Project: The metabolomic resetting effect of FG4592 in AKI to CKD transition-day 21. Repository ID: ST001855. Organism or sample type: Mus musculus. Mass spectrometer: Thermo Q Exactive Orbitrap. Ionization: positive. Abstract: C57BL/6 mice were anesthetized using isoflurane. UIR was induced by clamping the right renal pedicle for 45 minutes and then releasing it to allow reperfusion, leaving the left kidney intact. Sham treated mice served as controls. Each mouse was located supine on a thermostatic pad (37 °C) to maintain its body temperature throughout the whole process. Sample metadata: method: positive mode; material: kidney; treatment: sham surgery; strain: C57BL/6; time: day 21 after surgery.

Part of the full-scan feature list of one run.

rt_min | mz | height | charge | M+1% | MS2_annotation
1.37 | 102.1 | 1.9e7 | - | - |
1.37 | 213.1 | 1.7e7 | 1 | 4 |
1.37 | 122.9 | 1.5e7 | 1 | 3 |
1.37 | 235.1 | 9.5e6 | - | - | C6H13KN4NaO2+
1.37 | 197.1 | 9.1e6 | 1 | 7 | C6H14N4NaO2+
1.37 | 241.0 | 9.0e6 | - | - |
1.37 | 170.1 | 6.8e6 | - | - |
1.37 | 121.1 | 5.3e6 | - | - |
1.37 | 162.1 | 4.6e6 | - | - |
1.39 | 156.1 | 2.7e7 | 1 | 1 |
1.39 | 162.1 | 2.0e7 | - | - | C6H16N3O2+
1.39 | 279.0 | 7.5e6 | - | - |
1.39 | 198.1 | 7.4e6 | 1 | 10 |
1.39 | 170.1 | 6.9e6 | - | - |
1.39 | 223.1 | 5.6e6 | - | - |
1.39 | 262.1 | 4.6e6 | 1 | 29 |
1.41 | 175.1 | 7.6e7 | 1 | 19 |
1.41 | 224.1 | 1.7e7 | - | - | C8H18NO6+
1.41 | 130.0 | 1.6e7 | 1 | 4 |
1.41 | 243.1 | 1.1e7 | - | - |
1.41 | 206.1 | 8.7e6 | - | - | C8H16NO5+
1.41 | 243.0 | 8.5e6 | - | - |
1.41 | 389.1 | 8.4e6 | - | - |
1.41 | 192.1 | 7.1e6 | - | - | C8H18NO4+
1.41 | 142.0 | 7.0e6 | - | - |
1.41 | 337.2 | 6.7e6 | - | - | C12H25N4O7+
1.41 | 88.0 | 6.4e6 | - | - |
1.41 | 285.1 | 4.9e6 | - | - |
1.41 | 203.1 | 4.7e6 | - | - |
1.41 | 323.1 | 4.2e6 | - | - | C12H23N2O8+
1.41 | 128.1 | 4.1e6 | - | - |
1.43 | 120.1 | 1.8e8 | 1 | 5 |
1.43 | 134.0 | 8.4e7 | 1 | 4 | C4H8NO4+
1.43 | 133.1 | 3.6e7 | - | - |
1.43 | 220.1 | 1.7e7 | 1 | 9 |
1.43 | 279.2 | 1.6e7 | 1 | 17 |
1.43 | 238.1 | 1.2e7 | - | - | C8H16NO7+
1.43 | 88.0 | 1.1e7 | - | - |
1.43 | 194.1 | 1.1e7 | 1 | 8 |
1.43 | 116.0 | 9.2e6 | - | - |
